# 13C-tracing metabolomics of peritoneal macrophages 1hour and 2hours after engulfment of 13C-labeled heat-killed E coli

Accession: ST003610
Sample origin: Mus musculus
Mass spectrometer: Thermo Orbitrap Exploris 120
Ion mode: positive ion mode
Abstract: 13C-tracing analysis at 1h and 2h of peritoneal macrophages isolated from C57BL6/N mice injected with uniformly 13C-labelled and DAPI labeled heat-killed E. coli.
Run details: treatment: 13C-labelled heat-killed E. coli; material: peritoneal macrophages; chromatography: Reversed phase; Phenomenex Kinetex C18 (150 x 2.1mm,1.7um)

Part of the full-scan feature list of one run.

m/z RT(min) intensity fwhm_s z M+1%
456.645 1.70 6.3e4 1 - -
847.640 1.70 5.8e4 1 - -
708.704 1.70 5.3e4 2 3 79
606.031 1.70 5.2e4 1 - -
847.840 1.70 5.1e4 1 - -
499.772 1.71 3.5e5 1 - -
399.818 1.71 2.4e5 1 - -
585.140 1.71 1.4e5 1 - -
573.817 1.71 1.2e5 1 - -
290.189 1.71 1.1e5 1 - -
293.191 1.71 1.1e5 1 - -
304.864 1.71 9.0e4 1 - -
570.803 1.71 8.4e4 1 - -
448.871 1.71 6.9e4 1 - -
730.546 1.71 6.5e4 1 - -
467.253 1.71 5.6e4 1 - -
318.662 1.71 5.2e4 1 - -
288.688 1.71 4.9e4 1 - -
366.205 1.71 4.1e5 1 3 52
290.152 1.71 3.8e5 1 - -
499.521 1.71 3.7e5 1 2 60
400.019 1.71 1.9e5 1 - -
400.219 1.71 1.4e5 1 - -
613.326 1.71 1.4e5 1 2 53
280.129 1.71 1.1e5 1 - -
253.118 1.71 1.1e5 1 - -
294.145 1.71 8.1e4 1 - -
302.472 1.71 7.7e4 1 - -
315.204 1.71 7.1e4 1 - -
500.273 1.71 6.6e4 1 - -
572.802 1.71 6.5e4 1 - -
666.026 1.71 4.4e4 1 - -
445.243 1.71 2.8e5 1 - -
556.303 1.71 2.7e5 1 1 48
292.443 1.71 2.0e5 1 - -
465.250 1.71 8.8e4 1 - -
687.162 1.71 7.1e4 1 - -
630.327 1.71 4.3e4 1 - -
460.746 1.72 8.3e5 1 - -
613.659 1.72 6.1e5 1 3 95
556.550 1.72 5.0e5 1 2 67
146.118 1.72 4.8e5 1 - -
434.033 1.72 3.6e5 1 - -
441.788 1.72 3.5e5 1 2 45
542.291 1.72 3.2e5 1 1 24
229.155 1.72 3.1e5 2 - -
542.040 1.72 2.7e5 1 2 67
433.833 1.72 2.7e5 1 - -
292.192 1.72 2.3e5 2 2 27
223.108 1.72 2.2e5 1 - -
434.234 1.72 2.0e5 1 - -
565.603 1.72 1.6e5 1 3 85
599.114 1.72 1.3e5 1 - -
402.973 1.72 1.1e5 1 - -
463.999 1.72 1.0e5 1 - -
281.185 1.72 8.7e4 1 - -
581.813 1.72 8.4e4 1 2 71
574.556 1.72 7.9e4 1 - -
239.149 1.72 6.5e4 1 - -
111.519 1.72 6.3e4 8 - -
694.675 1.72 5.7e4 1 - -
262.119 1.72 5.5e4 1 - -
530.248 1.72 5.4e4 1 - -
601.315 1.72 5.0e4 1 - -
116.524 1.72 4.6e4 28 - -
465.651 1.72 4.4e4 2 - -
102.034 1.72 7.3e5 3 - -
556.800 1.72 5.3e5 1 - -
445.442 1.72 4.3e5 1 - -
445.642 1.72 4.0e5 1 - -
216.134 1.72 3.7e5 1 - -
267.134 1.72 3.0e5 1 - -
689.368 1.72 2.7e5 1 3 102
280.186 1.72 2.4e5 1 3 58
445.842 1.72 2.1e5 1 - -
186.956 1.72 2.0e5 1 - -
281.113 1.72 1.8e5 1 - -
271.845 1.72 1.6e5 1 3 46
295.129 1.72 1.6e5 1 - -
199.107 1.72 1.6e5 1 - -
110.522 1.72 1.3e5 6 - -
520.781 1.72 1.2e5 1 2 64
529.579 1.72 1.2e5 1 - -
459.445 1.72 1.1e5 1 - -
275.160 1.72 9.8e4 1 - -
741.732 1.72 8.0e4 1 3 82
446.042 1.72 7.5e4 1 - -
200.972 1.72 7.3e4 1 - -
150.128 1.72 7.2e4 1 - -
203.085 1.72 7.0e4 1 - -
457.982 1.72 6.5e4 1 - -
465.851 1.72 6.4e4 1 - -
722.383 1.72 5.0e4 1 - -
326.207 1.72 4.9e4 1 - -
237.123 1.73 5.5e5 1 1 10
158.961 1.73 5.3e5 1 - -
508.527 1.73 5.1e5 1 - -
84.081 1.73 4.7e5 1 - -
112.018 1.73 4.7e5 8 - -
202.078 1.73 3.2e5 1 1 20
676.698 1.73 3.1e5 1 3 120
182.985 1.73 2.2e5 1 - -
113.964 1.73 2.2e5 1 - -
541.950 1.73 2.1e5 1 - -
403.232 1.73 1.9e5 1 - -
283.175 1.73 1.7e5 1 - -
141.959 1.73 1.6e5 1 - -
223.988 1.73 1.6e5 1 - -
540.040 1.73 1.5e5 1 - -
201.008 1.73 1.5e5 1 - -
561.625 1.73 1.5e5 1 3 103
154.990 1.73 1.4e5 1 - -
539.791 1.73 1.4e5 2 2 107
599.391 1.73 1.3e5 1 - -
109.023 1.73 9.6e4 6 - -
400.240 1.73 9.6e4 1 - -
195.993 1.73 9.4e4 2 - -
739.387 1.73 9.0e4 1 - -
141.114 1.73 8.9e4 1 - -
199.988 1.73 8.6e4 2 - -
176.972 1.73 8.5e4 1 - -
158.003 1.73 8.5e4 1 - -
580.989 1.73 7.4e4 1 3 103
118.086 1.73 7.1e4 1 - -
171.993 1.73 6.8e4 1 - -
153.139 1.73 6.6e4 1 - -
184.985 1.73 6.5e4 2 - -
279.093 1.73 6.4e4 1 - -
130.159 1.73 6.1e4 2 - -
596.762 1.73 5.8e4 1 - -
673.964 1.73 5.2e4 1 - -
739.186 1.73 4.8e4 1 - -
263.143 1.73 8.6e5 1 - -
295.165 1.73 4.0e5 1 1 12
342.875 1.73 1.6e5 1 3 48
546.621 1.73 1.4e5 1 3 113
745.383 1.73 1.4e5 1 - -
744.982 1.73 1.2e5 1 - -
753.540 1.73 1.0e5 1 3 114
542.618 1.73 9.3e4 1 - -
748.378 1.73 8.9e4 1 - -
754.042 1.73 7.1e4 1 - -
328.199 1.73 7.0e4 1 - -
302.207 1.73 6.0e4 1 - -
102.536 1.73 5.6e4 6 - -
284.186 1.73 5.5e4 2 - -
112.520 1.73 5.2e4 6 - -
748.545 1.73 5.1e4 1 - -
111.522 1.74 1.1e5 62 - -
245.186 1.74 9.1e4 1 - -
748.213 1.74 8.5e4 1 2 63
556.081 1.74 8.3e4 1 - -
765.399 1.74 5.9e4 2 - -
670.358 1.74 5.6e4 1 - -
119.014 1.74 5.3e4 3 - -
636.045 1.74 4.7e4 1 - -
332.872 1.74 3.1e5 1 3 73
350.207 1.74 1.4e5 1 - -
634.813 1.74 6.1e4 1 - -
635.063 1.74 6.0e4 1 - -
770.778 1.74 6.0e4 1 - -
665.818 1.74 6.0e4 1 - -
609.802 1.74 4.4e4 1 - -
848.818 1.75 3.4e5 1 - -
849.018 1.75 3.0e5 1 - -
848.617 1.75 2.4e5 1 1 28
849.219 1.75 1.7e5 1 - -
848.417 1.75 1.3e5 1 - -
849.418 1.75 1.2e5 1 - -
777.244 1.75 4.4e4 1 - -
770.402 1.75 4.4e4 2 - -
809.199 1.75 8.3e5 1 - -
808.798 1.75 8.2e5 1 1 16
809.399 1.75 5.0e5 2 - -
808.598 1.75 3.5e5 2 1 76
834.610 1.75 2.3e5 1 - -
834.811 1.75 2.2e5 1 - -
834.410 1.75 1.7e5 1 - -
834.209 1.75 1.0e5 1 - -
835.011 1.75 1.0e5 2 - -
846.016 1.75 7.7e4 2 - -
846.216 1.75 6.7e4 1 - -
846.416 1.75 5.6e4 2 - -
820.210 1.76 2.0e5 1 - -
820.411 1.76 1.6e5 1 - -
820.010 1.76 1.5e5 1 - -
820.611 1.76 1.1e5 1 - -
819.810 1.76 7.0e4 2 1 76
845.620 1.76 5.1e4 1 - -
866.690 1.77 1.4e5 2 1 27
866.439 1.77 8.5e4 1 2 170
660.095 1.78 2.6e5 2 - -
870.194 1.78 2.0e5 2 2 77
710.359 1.78 1.8e5 2 2 94
710.610 1.78 1.8e5 2 2 58
659.844 1.78 1.7e5 2 2 112
782.856 1.78 1.6e5 3 - -
726.938 1.78 1.5e5 1 - -
869.943 1.78 1.4e5 2 2 157
782.933 1.78 1.4e5 2 - -
